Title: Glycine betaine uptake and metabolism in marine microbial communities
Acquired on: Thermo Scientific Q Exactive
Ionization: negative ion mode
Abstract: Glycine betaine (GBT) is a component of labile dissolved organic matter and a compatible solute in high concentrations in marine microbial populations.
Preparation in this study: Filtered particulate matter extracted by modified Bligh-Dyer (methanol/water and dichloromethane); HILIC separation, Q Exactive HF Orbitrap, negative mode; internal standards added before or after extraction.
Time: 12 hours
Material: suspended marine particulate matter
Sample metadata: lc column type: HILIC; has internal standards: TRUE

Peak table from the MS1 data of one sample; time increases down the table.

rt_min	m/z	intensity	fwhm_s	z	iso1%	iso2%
13.16	157.051	4.1e5	5	-	-	-
13.16	61.005	2.3e5	4	-	-	-
13.16	198.078	1.9e5	8	-	-	-
13.16	214.933	1.3e5	30	-	-	-
13.18	173.083	1.4e5	8	-	-	-
13.18	206.952	1.4e5	10	-	-	-
13.20	61.001	5.7e5	10	-	-	-
13.20	61.017	4.9e5	6	-	-	-
13.20	60.967	4.2e5	6	-	-	-
13.20	172.976	2.5e5	33	-	-	-
13.20	188.954	2.0e5	45	-	-	-
13.21	75.993	2.1e5	69	-	-	-
13.26	131.035	5.3e5	11	-	-	-
13.26	130.040	5.0e5	5	-	-	-
13.26	171.067	4.6e5	4	-	-	-
13.26	147.067	3.3e5	12	-	-	-
13.26	175.062	2.9e5	11	-	-	-
13.26	133.051	2.6e5	11	-	-	-
13.26	172.062	2.1e5	8	-	-	-
13.26	61.037	2.0e5	10	-	-	-
13.26	228.032	1.9e5	33	-	-	-
13.26	144.056	1.9e5	10	-	-	-
13.26	116.024	1.6e5	8	-	-	-
13.26	190.073	1.3e5	9	-	-	-
13.26	146.071	1.2e5	10	-	-	-
13.27	120.056	4.8e5	10	-	-	-
13.27	136.051	4.3e5	13	-	-	-
13.27	173.046	1.6e5	10	-	-	-
13.27	137.035	1.3e5	17	-	-	-
13.30	61.010	1.7e5	15	-	-	-
13.30	304.921	1.4e5	18	-	-	-
13.30	157.012	1.4e5	11	-	-	-
13.34	190.975	1.1e5	4	-	-	-
13.39	171.991	4.3e5	11	-	-	-
13.39	256.911	1.7e5	10	-	-	-
13.40	114.935	2.1e5	34	-	-	-
13.40	338.896	1.1e5	9	-	-	-
13.42	105.045	3.6e5	15	-	-	-
13.42	184.958	1.5e5	7	-	-	-
13.42	173.083	1.5e5	11	-	-	-
